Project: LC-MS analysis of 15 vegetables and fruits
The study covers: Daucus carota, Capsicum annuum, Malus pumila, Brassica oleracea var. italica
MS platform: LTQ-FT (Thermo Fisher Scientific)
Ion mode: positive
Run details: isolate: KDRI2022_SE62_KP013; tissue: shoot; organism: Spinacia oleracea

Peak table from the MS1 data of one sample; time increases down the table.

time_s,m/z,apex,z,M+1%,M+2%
328,199.988,1.4e4,-,-,-
455,324.206,3.2e4,1,23,-
567,351.000,3.6e4,-,-,-
572,424.955,1.4e5,-,-,-
572,537.935,9.9e4,-,-,-
572,151.035,9.6e4,-,-,-
572,169.045,7.6e4,-,-,-
572,402.935,4.7e4,-,-,-
572,711.904,4.4e4,-,-,-
572,582.892,4.3e4,-,-,-
572,378.995,4.2e4,-,-,-
572,146.030,3.9e4,-,-,-
572,710.905,3.5e4,-,-,-
572,670.704,3.2e4,-,-,-
572,846.064,3.1e4,-,-,-
572,194.059,2.3e4,-,-,-
572,638.871,2.2e4,-,-,-
572,497.910,2.1e4,-,-,-
576,192.061,1.5e5,-,-,-
576,425.952,1.3e5,1,43,30
576,243.997,1.2e5,-,-,-
576,673.219,1.1e5,-,-,-
576,539.933,9.9e4,1,43,27
576,675.747,8.3e4,-,-,-
576,538.935,7.9e4,-,-,-
576,614.738,7.6e4,-,-,-
576,750.203,7.2e4,-,-,-
576,674.480,6.7e4,-,-,-
576,400.938,6.6e4,-,-,-
576,309.974,6.3e4,-,-,-
576,197.040,5.3e4,-,-,-
576,959.679,4.8e4,-,-,-
576,584.890,4.7e4,-,-,-
576,304.958,4.6e4,-,-,-
576,281.943,4.3e4,-,-,-
576,509.939,3.8e4,-,-,-
576,306.956,3.7e4,-,-,-
576,712.901,3.6e4,-,-,-
576,967.410,3.4e4,-,-,-
576,615.790,3.2e4,-,-,-
576,1124.104,3.1e4,-,-,-
576,611.606,3.1e4,-,-,-
576,747.871,1.9e4,-,-,-
576,596.928,1.7e4,-,-,-
580,218.983,1.3e5,1,20,25
580,677.018,7.9e4,-,-,-
580,327.984,5.5e4,-,-,-
580,583.894,3.9e4,-,-,-
580,401.938,3.1e4,-,-,-
580,610.564,3.0e4,-,-,-
580,395.960,2.7e4,-,-,-
580,498.910,2.6e4,-,-,-
580,310.974,2.3e4,-,-,-
580,511.937,2.2e4,-,-,-
580,152.036,2.1e4,-,-,-
584,355.980,3.8e4,-,-,-
584,676.597,2.2e4,-,-,-
584,308.954,2.0e4,-,-,-
587,586.887,2.1e4,-,-,-
587,311.972,1.8e4,-,-,-
591,283.026,2.4e4,-,-,-
595,380.996,1.5e4,-,-,-
608,405.122,1.5e4,-,-,-
619,215.087,1.5e4,-,-,-
622,315.187,2.8e4,-,-,-
626,147.113,7.0e4,-,-,-
626,461.292,5.0e4,-,-,-
626,607.397,2.5e4,-,-,-
631,293.218,2.5e4,-,-,-
636,391.112,4.2e4,-,-,-
641,642.832,1.8e5,-,-,-
641,390.947,1.7e5,-,-,-
641,558.870,1.5e5,-,-,-
641,542.896,1.2e5,-,-,-
641,223.024,1.1e5,-,-,-
641,374.973,1.0e5,-,-,-
641,474.909,1.0e5,-,-,-
641,306.986,1.0e5,-,-,-
641,710.817,9.6e4,-,-,-
641,458.935,8.7e4,-,-,-
641,628.857,8.3e4,-,-,-
641,610.885,7.9e4,-,-,-
641,778.803,6.0e4,-,-,-
641,694.843,5.8e4,-,-,-
641,392.945,5.3e4,-,-,-
641,476.908,5.0e4,-,-,-
641,291.012,4.1e4,-,-,-
641,728.799,4.1e4,-,-,-
641,796.778,3.9e4,-,-,-
646,644.830,9.3e4,-,-,-
646,726.794,7.7e4,-,-,-
646,794.780,6.3e4,-,-,-
646,560.868,5.4e4,-,-,-
646,712.815,5.0e4,-,-,-
651,448.752,1.3e5,-,-,-
651,614.736,7.7e4,-,-,-
651,534.713,6.9e4,-,-,-
655,464.726,1.7e5,-,-,-
655,632.649,1.6e5,-,-,-
655,616.675,1.5e5,-,-,-
